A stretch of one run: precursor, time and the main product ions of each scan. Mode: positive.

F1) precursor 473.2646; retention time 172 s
59.0624 / 13
88.1118 / 2
195.0705 / 1
353.2659 / 1
393.1271 / 1
413.2643 / 14
414.2622 / 2
438.3337 / 1
456.2325 / 1
473.2652 / 100

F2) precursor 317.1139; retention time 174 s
84.0834 / 1
98.9749 / 2
102.0920 / 2
196.9218 / 3
214.9605 / 1
216.1333 / 1
256.9597 / 5
256.9684 / 5
300.1453 / 2
317.1145 / 100

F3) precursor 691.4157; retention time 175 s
301.1405 / 31
413.2639 / 100
691.4162 / 44

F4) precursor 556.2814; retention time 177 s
159.0796 / 16
223.0642 / 13
225.0608 / 13
355.0690 / 17
357.0701 / 46
371.0986 / 21
371.2282 / 13
372.1019 / 13
373.0985 / 71
539.2529 / 100

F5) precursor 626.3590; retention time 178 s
88.1128 / 16
104.1040 / 2
184.0708 / 3
236.1354 / 1
301.1609 / 3
309.2566 / 1
608.5320 / 2
608.5580 / 2
609.3522 / 2
626.3608 / 100

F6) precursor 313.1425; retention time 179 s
59.0628 / 4
91.0554 / 75
149.0231 / 100
205.0845 / 40
239.0716 / 14
313.1382 / 71

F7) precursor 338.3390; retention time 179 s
59.0618 / 97
59.0671 / 63
60.0651 / 37
60.0832 / 58
149.1298 / 32
195.0744 / 33
256.2668 / 74
279.1559 / 40
303.3137 / 37
321.3156 / 100

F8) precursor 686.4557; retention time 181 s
149.0232 / 28
221.1722 / 18
250.1780 / 18
279.1575 / 41
391.2827 / 100
406.2914 / 9
408.3069 / 73
613.2702 / 10
669.3259 / 44
686.4568 / 44

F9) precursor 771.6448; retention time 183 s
149.1306 / 7
173.1346 / 29
209.1604 / 14
244.1951 / 26
386.3306 / 23
392.2811 / 9
413.2648 / 100
414.2841 / 12
630.5491 / 15
771.6411 / 44

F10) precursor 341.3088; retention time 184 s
59.0633 / 100
91.0563 / 38
152.0625 / 34
228.0970 / 40
229.0344 / 25
229.0405 / 20
236.9501 / 25
240.1207 / 29
301.1425 / 64
324.2530 / 43

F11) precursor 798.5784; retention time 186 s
149.0230 / 19
167.0330 / 5
279.1596 / 8
391.2843 / 100
408.3094 / 12
798.5869 / 25

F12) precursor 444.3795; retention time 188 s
59.0624 / 31
309.2090 / 10
310.2133 / 30
323.2238 / 3
324.2286 / 11
383.2430 / 2
384.2523 / 11
427.2804 / 2
427.3732 / 5
444.3803 / 100

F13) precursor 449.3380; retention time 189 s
59.0629 / 48
367.2818 / 20
389.2570 / 5
449.3357 / 100

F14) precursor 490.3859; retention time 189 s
100.1131 / 26
313.2776 / 11
405.2672 / 5
455.3380 / 10
455.3669 / 12
455.3870 / 7
473.2983 / 7
473.3912 / 9
488.8217 / 5
490.3862 / 100

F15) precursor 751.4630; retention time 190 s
163.1093 / 6
219.1753 / 10
407.3024 / 8
492.1743 / 7
510.1909 / 6
622.3194 / 7
678.3723 / 4
689.4968 / 10
691.4987 / 33
751.4652 / 100

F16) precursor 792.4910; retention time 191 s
184.0691 / 6
448.2578 / 3
486.3559 / 24
607.5497 / 11
732.5331 / 6
774.5205 / 6
774.5641 / 6
775.4291 / 3
784.0417 / 3
792.4868 / 100

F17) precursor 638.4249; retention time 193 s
59.0621 / 11
339.2931 / 2
470.1270 / 1
526.1795 / 6
581.2473 / 2
582.2450 / 22
603.5392 / 2
621.2981 / 4
621.3409 / 3
638.4258 / 100

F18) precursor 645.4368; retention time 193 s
301.1405 / 100
367.2830 / 13
585.3924 / 4

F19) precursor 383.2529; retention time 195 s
301.1395 / 8
323.2253 / 100
383.2561 / 43

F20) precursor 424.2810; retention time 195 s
237.1474 / 18
323.2257 / 100
364.2480 / 4
383.2489 / 13
424.2822 / 39

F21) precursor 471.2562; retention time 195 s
86.0699 / 5
328.2984 / 2
329.2479 / 4
411.2236 / 2
411.2995 / 3
413.2616 / 31
413.2867 / 4
454.2354 / 6
471.2500 / 100

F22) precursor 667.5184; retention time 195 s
301.1411 / 3
309.2128 / 15
323.2251 / 39
383.2443 / 6
383.2651 / 2
413.2601 / 2
607.3907 / 4
607.4962 / 50
667.5164 / 100

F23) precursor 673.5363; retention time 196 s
329.2420 / 93
367.2780 / 17
389.2635 / 9
613.4964 / 37
673.5344 / 100

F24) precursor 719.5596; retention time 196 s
184.0764 / 5
329.2439 / 21
413.2652 / 100
659.2810 / 17
719.5536 / 51

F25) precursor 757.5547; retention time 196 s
301.1405 / 6
367.2833 / 9
413.2660 / 100
697.5287 / 6
757.5473 / 62

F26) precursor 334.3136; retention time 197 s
107.0758 / 13
123.1106 / 6
150.0618 / 9
250.1130 / 8
271.2284 / 9
285.1911 / 21
299.1613 / 6
317.2893 / 36
317.3090 / 21
334.3113 / 100

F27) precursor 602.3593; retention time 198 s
59.0607 / 3
128.9631 / 3
167.1071 / 2
219.1830 / 6
324.2176 / 1
464.3015 / 18
482.2534 / 1
542.3132 / 1
542.3298 / 6
602.3544 / 100

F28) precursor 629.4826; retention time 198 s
285.1613 / 10
294.1571 / 100
351.1308 / 16
371.1046 / 45

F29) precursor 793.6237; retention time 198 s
221.1727 / 6
250.1805 / 5
391.2771 / 5
408.2940 / 100
793.6138 / 25

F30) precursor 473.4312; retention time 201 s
59.0624 / 53
88.1121 / 70
301.1366 / 9
336.1822 / 11
337.1764 / 16
338.1793 / 54
413.2673 / 100
414.2738 / 28
415.2735 / 15
473.4344 / 45

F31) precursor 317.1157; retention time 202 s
86.0998 / 3
88.1102 / 4
98.9737 / 1
128.9498 / 3
187.1460 / 1
256.9647 / 4
256.9734 / 6
300.1597 / 9
317.1153 / 100

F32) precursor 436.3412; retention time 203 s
71.0876 / 3
113.1347 / 2
149.0228 / 37
167.0317 / 6
261.0418 / 3
279.1614 / 4
377.1284 / 3
391.2841 / 56
395.1084 / 3
436.3405 / 100

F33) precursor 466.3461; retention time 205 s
59.0634 / 100
324.2269 / 49
384.2393 / 38
406.2211 / 43
408.2947 / 80
425.3161 / 32
425.3296 / 43
425.3520 / 58
449.3141 / 26
466.3434 / 77

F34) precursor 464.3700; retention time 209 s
74.0971 / 39
88.1133 / 5
171.1306 / 3
279.1765 / 3
343.0144 / 3
423.3066 / 5
423.3290 / 18
429.0976 / 7
446.3572 / 4
464.3712 / 100

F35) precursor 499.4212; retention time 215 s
59.0629 / 21
109.0750 / 4
221.1134 / 3
372.9703 / 3
373.9622 / 9
413.2547 / 4
439.2946 / 3
439.3389 / 6
497.8154 / 3
499.4191 / 100

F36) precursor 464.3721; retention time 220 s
74.0976 / 23
88.1141 / 7
181.0270 / 8
423.3249 / 19
429.0783 / 5
447.2869 / 92
464.3663 / 100

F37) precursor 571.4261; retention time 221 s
133.0863 / 10
177.1088 / 6
413.2659 / 30
413.2867 / 11
414.9652 / 4
446.0058 / 4
553.4588 / 3
554.3989 / 3
562.9118 / 22
571.4233 / 100

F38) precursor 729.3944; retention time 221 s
59.0636 / 3
184.0716 / 3
338.9703 / 2
420.2244 / 3
476.2885 / 7
638.3504 / 3
669.2187 / 6
694.4317 / 6
712.4484 / 6
729.3948 / 100

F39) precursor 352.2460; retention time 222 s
59.0625 / 6
74.0965 / 100
149.0296 / 6
154.0916 / 5
270.2689 / 7
310.1814 / 10
335.2962 / 16

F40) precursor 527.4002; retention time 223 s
89.0639 / 7
131.0686 / 2
133.0888 / 9
177.1115 / 2
221.1328 / 2
309.1966 / 3
384.2404 / 13
510.4008 / 4
518.8842 / 44
527.3986 / 100

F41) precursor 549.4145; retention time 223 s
204.9785 / 14
317.1044 / 24
377.1120 / 7
377.1267 / 13
406.2365 / 5
489.2450 / 36
489.2707 / 21
489.2945 / 6
532.2770 / 12
549.4191 / 100

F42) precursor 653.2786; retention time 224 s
329.0944 / 4
409.0662 / 3
485.0997 / 3
533.3148 / 2
541.1525 / 12
541.1823 / 3
597.2217 / 26
636.3212 / 5
636.3619 / 2
653.2823 / 100

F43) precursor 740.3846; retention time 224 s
88.1136 / 11
350.3389 / 7
350.3559 / 1
413.2546 / 1
413.2716 / 2
522.2493 / 1
722.1025 / 1
722.5178 / 3
738.0259 / 5
740.3929 / 100

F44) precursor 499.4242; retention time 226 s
59.0632 / 16
109.0754 / 7
221.0708 / 10
372.9692 / 5
373.9719 / 16
397.2946 / 10
405.2911 / 4
413.2635 / 9
417.3880 / 4
499.4239 / 100

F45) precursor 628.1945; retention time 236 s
223.0630 / 24
266.9993 / 17
281.0506 / 17
341.0187 / 16
355.0696 / 84
371.1013 / 100
429.0881 / 16
445.1210 / 28
593.1573 / 8
628.1940 / 87

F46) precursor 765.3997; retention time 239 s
542.2045 / 26
748.3732 / 100
765.4001 / 23

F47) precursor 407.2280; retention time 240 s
129.1012 / 16
136.9740 / 58
149.0243 / 46
164.9641 / 49
167.0337 / 27
182.9779 / 84
279.1540 / 30
295.1053 / 54
391.2815 / 100
391.3022 / 31

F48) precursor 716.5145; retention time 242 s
149.0232 / 18
167.0314 / 10
177.0899 / 36
279.1561 / 8
326.3438 / 64
391.2839 / 100
575.4951 / 12
601.5464 / 10
698.5511 / 7
699.3680 / 7

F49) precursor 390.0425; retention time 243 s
149.0228 / 100
167.0347 / 43
243.1808 / 7
256.2629 / 23
261.1522 / 14
279.1578 / 49
355.2444 / 28
355.2866 / 17
373.2900 / 7
373.3186 / 35

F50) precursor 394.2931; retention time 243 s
149.0223 / 61
150.0257 / 86
151.0278 / 94
152.0305 / 35
167.0334 / 7
168.0370 / 10
169.0395 / 14
281.1644 / 10
282.1671 / 11
394.2932 / 100

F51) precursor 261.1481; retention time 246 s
98.9752 / 100
99.9779 / 29
139.9990 / 39
141.0044 / 26
149.0217 / 18
158.9955 / 49
159.9983 / 29
178.1011 / 21
201.0716 / 22
244.1272 / 22

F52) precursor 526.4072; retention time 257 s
133.0633 / 4
177.0911 / 36
256.2670 / 1
276.2740 / 2
327.1791 / 13
341.3006 / 3
413.2614 / 4
425.2865 / 2
508.4840 / 2
526.4108 / 100

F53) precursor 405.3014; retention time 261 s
57.0725 / 4
71.0860 / 7
85.1031 / 5
113.1359 / 6
123.0775 / 3
149.0239 / 46
167.0349 / 4
238.9058 / 4
279.1567 / 5
405.3037 / 100

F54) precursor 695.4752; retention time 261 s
219.1733 / 41
415.2677 / 5
580.5399 / 100
622.3500 / 6
622.3985 / 4
639.3016 / 5
639.3229 / 7
678.4243 / 12
695.4728 / 85

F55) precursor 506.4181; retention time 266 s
88.1132 / 43
177.1229 / 4
321.1198 / 5
377.0904 / 4
433.2464 / 10
471.2478 / 4
489.1893 / 4
489.3090 / 21
489.3353 / 8
506.4200 / 100

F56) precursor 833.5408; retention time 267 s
163.1111 / 2
219.1738 / 5
413.2651 / 2
598.3451 / 10
704.3939 / 8
760.4565 / 22
775.5427 / 2
798.5281 / 2
816.5099 / 15
833.5405 / 100

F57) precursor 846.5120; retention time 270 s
184.0729 / 34
219.1759 / 17
547.4709 / 26
575.5036 / 32
593.3335 / 16
661.6139 / 24
787.4700 / 14
811.4905 / 41
828.5512 / 26
829.5132 / 100

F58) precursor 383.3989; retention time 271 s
301.1432 / 100
365.3135 / 6
383.3999 / 35

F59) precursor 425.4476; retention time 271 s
88.0777 / 8
88.1135 / 100
239.1347 / 8
407.2479 / 5
408.3316 / 8
425.4493 / 63

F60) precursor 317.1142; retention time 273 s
84.0782 / 2
86.0914 / 2
88.1153 / 2
128.9579 / 1
233.1380 / 2
233.1843 / 2
256.9622 / 12
258.0955 / 2
272.9864 / 1
317.1135 / 100

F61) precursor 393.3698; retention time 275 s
149.0230 / 100
150.0257 / 98
151.0290 / 61
167.0315 / 14
168.0371 / 15
169.0382 / 12
262.1588 / 5
280.1655 / 11
281.1622 / 21
393.3674 / 12

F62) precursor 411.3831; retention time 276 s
67.0575 / 23
88.1084 / 6
109.1023 / 100
119.0863 / 6
127.1112 / 36
149.1256 / 10
267.2639 / 11
393.3506 / 8
393.3828 / 42
394.2955 / 14

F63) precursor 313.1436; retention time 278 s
91.0555 / 78
149.0234 / 100
205.0832 / 35
239.0705 / 10
295.2138 / 6
313.1425 / 54

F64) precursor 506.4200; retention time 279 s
88.1136 / 59
321.0263 / 8
377.0944 / 12
377.1890 / 18
433.2534 / 8
489.1895 / 6
489.2198 / 22
489.3136 / 21
489.3483 / 7
506.4212 / 100

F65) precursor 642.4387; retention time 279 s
385.2992 / 5
505.3586 / 6
512.1965 / 12
513.1979 / 14
568.2540 / 5
569.2619 / 7
624.3253 / 5
625.3220 / 100
625.4074 / 27
642.4460 / 14

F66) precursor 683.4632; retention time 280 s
510.1879 / 9
511.1924 / 14
566.2492 / 5
567.2515 / 15
622.3135 / 18
623.3167 / 100
624.4319 / 7

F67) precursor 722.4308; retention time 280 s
102.1281 / 23
509.1877 / 3
565.2460 / 2
621.3101 / 36
722.4277 / 100

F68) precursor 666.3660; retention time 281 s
509.1811 / 11
565.2433 / 8
621.3094 / 89
666.3680 / 100

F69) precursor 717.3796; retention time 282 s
97.0763 / 24
184.0753 / 6
264.2670 / 1
331.1357 / 1
505.3447 / 2
621.2810 / 2
659.2689 / 5
699.5568 / 2
717.3828 / 100

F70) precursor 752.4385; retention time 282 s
132.1113 / 3
132.1376 / 46
184.0732 / 11
734.5472 / 3
750.0297 / 2
752.4359 / 100

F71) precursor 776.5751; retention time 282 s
184.0724 / 13
185.0761 / 1
635.5377 / 1
758.5665 / 10
776.5770 / 100

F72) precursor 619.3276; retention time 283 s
478.4030 / 8
478.4288 / 100
509.1867 / 16
584.4747 / 11
602.4223 / 12

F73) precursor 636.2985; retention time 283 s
184.0737 / 23
415.1607 / 5
495.4433 / 64
565.2623 / 6
576.3141 / 13
619.2943 / 62
619.3149 / 13
621.3103 / 100
636.2991 / 7

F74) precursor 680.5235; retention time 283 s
59.0632 / 41
60.0651 / 4
509.1808 / 20
565.2458 / 15
621.3101 / 100
678.1953 / 6
680.5301 / 4

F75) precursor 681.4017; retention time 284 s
279.1152 / 4
335.1776 / 7
453.1224 / 7
509.1863 / 29
565.2493 / 28
621.3099 / 100
622.3171 / 6

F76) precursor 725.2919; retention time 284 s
624.3077 / 4
643.2919 / 100
684.2330 / 10
725.2951 / 65

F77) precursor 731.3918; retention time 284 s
111.0923 / 56
184.0745 / 27
185.0768 / 8
572.4698 / 2
572.4902 / 5
590.5050 / 2
621.3201 / 4
713.5097 / 8
731.3967 / 100

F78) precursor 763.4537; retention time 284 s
143.1170 / 14
143.1542 / 100
184.0723 / 10
312.2610 / 5
337.2761 / 8
338.2817 / 5
643.3054 / 6
703.3085 / 24
745.5580 / 4
763.4509 / 73

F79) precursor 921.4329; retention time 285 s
301.1417 / 16
643.2934 / 100
921.4457 / 68

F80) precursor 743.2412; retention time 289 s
59.0627 / 9
123.0928 / 5
340.3060 / 1
584.4679 / 2
602.4925 / 2
602.5270 / 1
661.2573 / 1
684.4940 / 2
725.4792 / 3
743.2381 / 100

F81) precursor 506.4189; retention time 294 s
88.1124 / 96
433.2569 / 4
447.4018 / 4
489.3221 / 11
489.4044 / 4
506.4229 / 100

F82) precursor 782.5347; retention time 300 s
184.0772 / 2
597.4855 / 4
623.5059 / 2
638.4504 / 2
641.5146 / 23
697.5173 / 10
724.4977 / 6
764.5069 / 4
764.5438 / 2
782.5377 / 100

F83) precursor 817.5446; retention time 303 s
163.1112 / 5
219.1735 / 18
364.1854 / 5
470.2274 / 9
526.2896 / 13
632.3314 / 12
688.3945 / 44
744.4553 / 26
800.5224 / 15
817.5496 / 100

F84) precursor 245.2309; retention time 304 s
59.0616 / 12
84.0846 / 11
100.0774 / 28
112.1105 / 24
129.1419 / 31
171.1470 / 66
186.1128 / 8
203.1405 / 8
228.1223 / 9
245.2319 / 100

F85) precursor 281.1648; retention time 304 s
122.0305 / 5
149.0233 / 46
150.0263 / 78
151.0282 / 100
206.0873 / 7
207.0910 / 16
281.1664 / 29

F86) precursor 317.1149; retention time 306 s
88.1097 / 1
98.9778 / 2
256.9716 / 10
299.1718 / 5
317.1164 / 100

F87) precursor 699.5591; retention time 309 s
184.0729 / 100
421.3271 / 8
515.4556 / 13
516.4643 / 31
639.4446 / 17
640.4507 / 62
641.4131 / 10
678.5096 / 19
697.5315 / 18
697.5495 / 9

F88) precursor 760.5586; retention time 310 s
184.0728 / 17
619.5270 / 5
700.4893 / 12
702.5038 / 94
760.5586 / 100

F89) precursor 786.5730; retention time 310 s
184.0720 / 15
728.5194 / 79
786.5707 / 100

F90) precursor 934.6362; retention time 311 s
415.1776 / 4
471.2352 / 5
527.2989 / 9
581.2371 / 5
637.3046 / 5
675.3458 / 4
693.3647 / 10
731.4153 / 6
749.4228 / 17
934.6392 / 100

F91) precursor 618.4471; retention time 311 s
280.1676 / 8
308.2002 / 15
308.2254 / 5
311.2607 / 30
339.2924 / 7
339.3075 / 3
395.3783 / 4
434.2641 / 6
477.4227 / 7
618.4556 / 100

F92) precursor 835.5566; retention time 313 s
184.0713 / 3
219.1723 / 6
308.1227 / 4
364.1865 / 12
526.2924 / 6
582.3557 / 6
688.3892 / 3
744.4571 / 2
777.5762 / 27
835.5520 / 100

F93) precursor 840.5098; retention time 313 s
339.2881 / 78
340.2919 / 98
341.2938 / 42
385.2716 / 49
386.2768 / 74
387.2790 / 46
651.5229 / 6
805.5300 / 21
823.5338 / 100

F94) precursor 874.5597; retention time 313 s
184.0721 / 3
375.2878 / 5
385.2743 / 5
518.1564 / 2
575.5038 / 7
603.5262 / 3
691.4652 / 2
729.5361 / 2
816.6096 / 21
874.5580 / 100

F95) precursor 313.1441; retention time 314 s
91.0548 / 82
149.0229 / 100
205.0863 / 31
212.0934 / 6
239.0666 / 8
239.0877 / 4
313.1461 / 52

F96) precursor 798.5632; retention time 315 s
149.0248 / 2
184.0723 / 4
339.2876 / 1
391.2824 / 17
615.4957 / 7
615.5197 / 1
739.4888 / 11
740.5189 / 5
764.5191 / 2
798.5602 / 100

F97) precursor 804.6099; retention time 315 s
184.0724 / 12
185.0766 / 1
339.2893 / 2
340.2876 / 2
413.2652 / 2
414.2701 / 2
746.5427 / 1
786.5168 / 1
786.5803 / 1
804.6085 / 100

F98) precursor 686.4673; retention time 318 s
149.0229 / 21
167.0343 / 5
184.0726 / 8
205.0829 / 8
261.1479 / 6
279.1556 / 32
311.2555 / 5
391.2843 / 88
545.4541 / 92
686.4756 / 100

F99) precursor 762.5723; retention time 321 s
184.0725 / 14
704.5215 / 100
762.5750 / 29

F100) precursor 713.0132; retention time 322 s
184.0726 / 15
516.4741 / 8
529.4796 / 4
543.4450 / 7
640.4686 / 18
653.4767 / 12
667.4232 / 6
699.5430 / 71
704.5227 / 100

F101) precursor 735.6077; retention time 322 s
184.0723 / 20
339.2903 / 6
340.2928 / 7
549.4846 / 6
550.4895 / 39
677.5556 / 100

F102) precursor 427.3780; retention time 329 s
81.0720 / 5
139.1139 / 17
149.0962 / 5
185.1186 / 81
263.0626 / 7
297.2416 / 9
315.2589 / 12
410.4033 / 12
427.3731 / 100

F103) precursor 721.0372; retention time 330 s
184.0737 / 100
185.0745 / 18
652.4452 / 14
652.4701 / 13
692.5000 / 13
692.5318 / 15
693.5273 / 48
711.5431 / 71
714.5305 / 17
721.0357 / 13

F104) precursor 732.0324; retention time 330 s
124.9990 / 4
184.0727 / 100
185.0762 / 18

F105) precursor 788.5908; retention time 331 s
184.0726 / 13
730.5371 / 100
788.5906 / 25

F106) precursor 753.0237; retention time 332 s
146.9819 / 16
184.0708 / 6
547.4700 / 22
548.4760 / 9
569.4486 / 89
570.4598 / 26
693.4432 / 100
694.4547 / 44
753.0145 / 31

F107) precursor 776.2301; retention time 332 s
281.0509 / 12
341.0175 / 11
355.0702 / 29
371.0998 / 31
429.0888 / 16
445.1186 / 18
503.1070 / 11
718.5314 / 16
741.2000 / 14
776.2334 / 100

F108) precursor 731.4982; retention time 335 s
124.9999 / 6
184.0729 / 100
185.0758 / 41
729.2063 / 11

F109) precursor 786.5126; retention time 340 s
184.0729 / 3
601.5159 / 76
645.4822 / 13
786.5239 / 100

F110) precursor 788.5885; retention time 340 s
184.0726 / 13
730.5363 / 100
788.5862 / 23

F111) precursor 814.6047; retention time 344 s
184.0730 / 12
756.5550 / 100
814.6036 / 27

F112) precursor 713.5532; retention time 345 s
530.4881 / 10
571.4668 / 4
572.4744 / 36
654.4833 / 22
713.5492 / 100

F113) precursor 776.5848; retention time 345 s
184.0725 / 15
339.2872 / 12
340.2917 / 12
718.5356 / 100
776.5795 / 52

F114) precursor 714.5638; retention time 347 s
184.0722 / 13
542.4864 / 4
573.4849 / 100
666.4811 / 10
703.5729 / 30

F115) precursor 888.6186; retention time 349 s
184.0766 / 9
628.5372 / 12
757.5692 / 4
830.5657 / 100
888.6124 / 24

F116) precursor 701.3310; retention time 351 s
184.0708 / 22
521.5098 / 10
539.5238 / 11
559.4572 / 7
559.4866 / 5
560.4741 / 100

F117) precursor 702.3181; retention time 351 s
184.0730 / 100
371.1015 / 5
547.4717 / 10
561.4861 / 32
561.5170 / 6

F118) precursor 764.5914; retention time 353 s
184.0728 / 15
579.5243 / 7
623.4998 / 9
706.5377 / 100
764.5828 / 27

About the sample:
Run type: pooled QC
Method: positive mode QTOF lipidomics
Project: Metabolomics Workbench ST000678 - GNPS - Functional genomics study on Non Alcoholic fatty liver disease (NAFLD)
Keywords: Metabolomics Workbench, ST000678, MS analysis
MassIVE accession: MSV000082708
